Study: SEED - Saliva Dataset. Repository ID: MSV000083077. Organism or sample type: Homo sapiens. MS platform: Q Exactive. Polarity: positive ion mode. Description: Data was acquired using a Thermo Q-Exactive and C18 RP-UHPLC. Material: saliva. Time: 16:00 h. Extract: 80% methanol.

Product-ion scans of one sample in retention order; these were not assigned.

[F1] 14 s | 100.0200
m/z=58.9539, RelativeIntensity=1.000
m/z=82.0142, RelativeIntensity=0.298
m/z=77.0087, RelativeIntensity=0.101
m/z=58.9984, RelativeIntensity=0.093
m/z=59.9547, RelativeIntensity=0.063
m/z=84.0812, RelativeIntensity=0.039
m/z=81.0454, RelativeIntensity=0.038
m/z=70.1034, RelativeIntensity=0.035
m/z=71.0775, RelativeIntensity=0.031

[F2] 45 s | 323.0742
m/z=323.0747, RelativeIntensity=1.000
m/z=70.0658, RelativeIntensity=0.187
m/z=76.9084, RelativeIntensity=0.046
m/z=52.0227, RelativeIntensity=0.042

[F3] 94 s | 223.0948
m/z=223.0934, RelativeIntensity=1.000
m/z=84.9602, RelativeIntensity=0.118
m/z=176.9813, RelativeIntensity=0.114
m/z=163.0751, RelativeIntensity=0.066
m/z=149.0590, RelativeIntensity=0.052

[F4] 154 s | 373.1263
m/z=373.1285, RelativeIntensity=1.000
m/z=70.0656, RelativeIntensity=0.118
m/z=86.0963, RelativeIntensity=0.088
m/z=122.1108, RelativeIntensity=0.076
m/z=84.0811, RelativeIntensity=0.073
m/z=119.9293, RelativeIntensity=0.070
m/z=97.8825, RelativeIntensity=0.068
m/z=147.1273, RelativeIntensity=0.065
m/z=108.0605, RelativeIntensity=0.062
m/z=89.0600, RelativeIntensity=0.058

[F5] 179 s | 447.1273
m/z=447.1243, RelativeIntensity=1.000
m/z=220.0368, RelativeIntensity=0.143
m/z=70.0656, RelativeIntensity=0.110
m/z=89.0598, RelativeIntensity=0.088
m/z=128.8396, RelativeIntensity=0.077
m/z=60.9800, RelativeIntensity=0.045

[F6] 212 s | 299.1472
m/z=299.1465, RelativeIntensity=1.000
m/z=66.9936, RelativeIntensity=0.023

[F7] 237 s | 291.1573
m/z=291.1570, RelativeIntensity=1.000
m/z=132.9318, RelativeIntensity=0.051
m/z=99.9178, RelativeIntensity=0.048
m/z=84.0438, RelativeIntensity=0.038

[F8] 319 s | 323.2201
m/z=323.2200, RelativeIntensity=1.000
m/z=163.1120, RelativeIntensity=0.097
m/z=81.0703, RelativeIntensity=0.076
m/z=240.1740, RelativeIntensity=0.068
m/z=86.1138, RelativeIntensity=0.059
m/z=67.0546, RelativeIntensity=0.055

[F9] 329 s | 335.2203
m/z=335.2197, RelativeIntensity=1.000
m/z=97.1016, RelativeIntensity=0.111
m/z=109.1012, RelativeIntensity=0.108
m/z=81.0703, RelativeIntensity=0.088
m/z=57.0705, RelativeIntensity=0.086
m/z=69.0704, RelativeIntensity=0.073
m/z=141.0545, RelativeIntensity=0.066
m/z=141.1279, RelativeIntensity=0.065
m/z=123.1172, RelativeIntensity=0.060
m/z=71.0860, RelativeIntensity=0.053

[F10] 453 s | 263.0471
m/z=263.0473, RelativeIntensity=1.000
m/z=183.0809, RelativeIntensity=0.179
m/z=165.0706, RelativeIntensity=0.134
m/z=84.9596, RelativeIntensity=0.043

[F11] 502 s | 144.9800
m/z=121.9665, RelativeIntensity=1.000
m/z=62.9296, RelativeIntensity=0.201
m/z=103.9559, RelativeIntensity=0.108
m/z=144.9825, RelativeIntensity=0.049
